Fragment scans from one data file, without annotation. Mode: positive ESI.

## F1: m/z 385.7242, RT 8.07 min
(258.6122,999)
(213.9561,624)
(244.5966,335)
(267.6176,334)

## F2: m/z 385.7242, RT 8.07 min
(258.6123,999)
(213.9562,800)

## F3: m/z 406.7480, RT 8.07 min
(355.1929,999)
(337.1825,913)
(327.1618,888)
(309.1509,705)

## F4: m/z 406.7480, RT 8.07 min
(355.1928,999)
(337.1823,959)
(327.1615,912)
(86.0964,739)
(309.1508,734)

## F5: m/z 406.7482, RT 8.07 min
(355.1926,999)
(337.1823,880)
(327.1613,813)
(309.1510,693)
(86.0964,619)

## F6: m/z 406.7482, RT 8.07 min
(355.1931,999)
(337.1826,897)
(327.1615,840)
(309.1510,718)
(86.0965,610)

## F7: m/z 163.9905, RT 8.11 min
(113.9637,999)
(131.9743,430)

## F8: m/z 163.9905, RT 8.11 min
(113.9637,999)
(131.9743,468)

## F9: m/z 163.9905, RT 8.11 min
(113.9637,999)
(131.9743,412)

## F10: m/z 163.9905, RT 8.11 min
(113.9637,999)
(131.9743,473)

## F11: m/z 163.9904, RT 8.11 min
(113.9636,999)
(131.9741,410)

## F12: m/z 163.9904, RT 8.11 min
(113.9636,999)
(131.9742,427)

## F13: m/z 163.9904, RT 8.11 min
(113.9636,999)
(131.9741,464)

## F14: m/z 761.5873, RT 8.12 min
(758.5693,999)
(110.0200,842)
(716.5223,591)
(759.5725,476)
(111.0201,277)
(717.5255,268)
(761.5872,231)
(154.9901,168)
(732.5532,162)
(182.9851,143)
(738.5040,126)
(112.0178,113)
(205.0171,110)
(144.9821,102)
(139.9879,101)
(101.0709,85)
(730.5377,74)
(385.7241,69)
(733.5568,69)
(718.5291,63)
(754.5353,62)
(406.7477,60)

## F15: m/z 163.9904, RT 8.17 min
(113.9636,999)
(131.9743,439)

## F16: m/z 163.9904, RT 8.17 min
(113.9636,999)
(131.9742,465)

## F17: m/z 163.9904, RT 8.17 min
(113.9636,999)
(131.9741,453)

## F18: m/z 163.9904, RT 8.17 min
(113.9636,999)
(131.9742,450)

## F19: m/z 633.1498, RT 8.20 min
(633.1499,999)
(628.1946,501)
(629.1953,285)
(630.1927,204)
(377.3200,186)
(395.3307,122)
(391.3313,120)
(631.1927,85)
(378.3233,60)
(396.3340,39)
(392.3350,37)

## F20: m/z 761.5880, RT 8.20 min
(184.0735,999)
(761.5951,894)
(185.0769,139)
(124.9999,51)

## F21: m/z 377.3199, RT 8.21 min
(377.3199,999)

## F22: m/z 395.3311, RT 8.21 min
(395.3312,999)
(69.0700,536)

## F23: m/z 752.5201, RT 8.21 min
(752.5201,999)

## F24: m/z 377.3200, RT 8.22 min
(377.3207,999)
(69.0700,211)

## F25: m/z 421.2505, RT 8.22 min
(421.2506,999)
(377.3199,842)
(378.3232,243)
(337.2345,185)
(413.2659,156)

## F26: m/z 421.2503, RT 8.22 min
(357.2082,999)
(375.2186,511)
(380.2240,309)
(339.1971,178)
(337.1820,137)
(335.1663,130)
(398.2347,124)
(355.1926,113)

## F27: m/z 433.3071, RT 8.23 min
(433.3072,999)

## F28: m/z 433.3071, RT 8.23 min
(433.3076,999)
(415.2967,19)

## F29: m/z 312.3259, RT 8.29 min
(312.3263,999)
(88.0758,47)

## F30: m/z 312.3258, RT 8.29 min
(312.3259,999)

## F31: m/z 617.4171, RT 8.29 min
(617.4173,999)

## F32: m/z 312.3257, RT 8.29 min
(312.3260,999)
(88.0757,45)

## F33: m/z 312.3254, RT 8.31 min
(312.3258,999)
(312.3622,118)

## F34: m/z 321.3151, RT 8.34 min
(321.3151,999)

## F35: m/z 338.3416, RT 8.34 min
(338.3416,999)
(256.2635,311)

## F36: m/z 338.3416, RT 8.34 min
(338.3416,999)
(321.3151,208)

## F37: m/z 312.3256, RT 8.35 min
(312.3264,999)
(312.3621,94)

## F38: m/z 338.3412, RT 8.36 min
(338.3412,999)
(321.3147,217)

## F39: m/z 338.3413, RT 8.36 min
(338.3412,999)
(321.3148,198)

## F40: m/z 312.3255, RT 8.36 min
(312.3259,999)
(312.3624,122)

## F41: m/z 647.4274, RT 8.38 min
(647.4272,999)

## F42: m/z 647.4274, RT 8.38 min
(647.4283,999)

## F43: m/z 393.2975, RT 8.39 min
(393.2977,999)
(281.1718,10)

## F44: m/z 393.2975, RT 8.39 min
(393.2974,999)
(333.2767,32)

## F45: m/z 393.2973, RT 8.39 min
(393.2973,999)
(281.1717,9)

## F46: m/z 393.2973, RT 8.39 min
(393.2970,999)
(333.2765,29)

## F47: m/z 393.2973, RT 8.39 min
(393.2969,999)
(333.2762,33)

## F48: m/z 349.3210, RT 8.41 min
(349.3210,999)

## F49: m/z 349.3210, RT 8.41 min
(349.3211,999)
(331.3106,364)

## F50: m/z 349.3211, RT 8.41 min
(349.3213,999)
(331.3107,325)

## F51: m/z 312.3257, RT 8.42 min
(312.3259,999)
(312.3607,59)

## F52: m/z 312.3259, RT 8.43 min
(312.3262,999)
(312.3604,52)

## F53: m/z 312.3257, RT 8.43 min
(312.3256,999)

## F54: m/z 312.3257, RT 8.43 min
(312.3260,999)
(312.3608,57)

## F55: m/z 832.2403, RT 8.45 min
(832.2409,999)

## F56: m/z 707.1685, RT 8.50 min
(707.1686,999)
(702.2134,670)
(703.2139,442)
(704.2119,365)
(705.2117,147)

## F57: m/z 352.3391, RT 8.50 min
(329.3231,999)
(352.3391,794)
(93.0366,410)
(91.0573,295)
(75.0261,240)
(77.0417,204)
(73.0468,149)
(59.0313,141)
(105.0729,115)
(61.0106,104)
(97.1011,67)
(145.1043,61)
(119.0886,59)

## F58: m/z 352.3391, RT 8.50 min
(329.3232,999)
(352.3389,727)
(93.0367,408)
(91.0574,310)
(75.0261,270)
(77.0417,211)
(73.0468,166)
(59.0314,149)
(105.0730,122)
(61.0106,98)
(97.1012,75)
(145.1043,60)
(119.0887,60)

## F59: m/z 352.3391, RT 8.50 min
(329.3234,999)
(352.3395,701)
(93.0367,439)
(91.0574,323)
(75.0261,258)
(77.0417,206)
(73.0468,176)
(59.0314,157)
(105.0731,133)

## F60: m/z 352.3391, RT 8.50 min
(329.3233,999)
(352.3395,785)
(93.0367,422)
(91.0574,316)
(75.0261,268)
(77.0417,203)
(73.0468,170)
(59.0314,167)

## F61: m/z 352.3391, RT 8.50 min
(329.3232,999)
(352.3396,707)
(93.0366,488)
(91.0573,361)
(75.0261,280)
(77.0417,221)
(73.0468,186)

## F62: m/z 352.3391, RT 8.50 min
(329.3234,999)
(352.3397,771)
(93.0367,423)
(91.0574,290)
(75.0261,272)
(77.0417,232)

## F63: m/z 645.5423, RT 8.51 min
(645.5424,999)
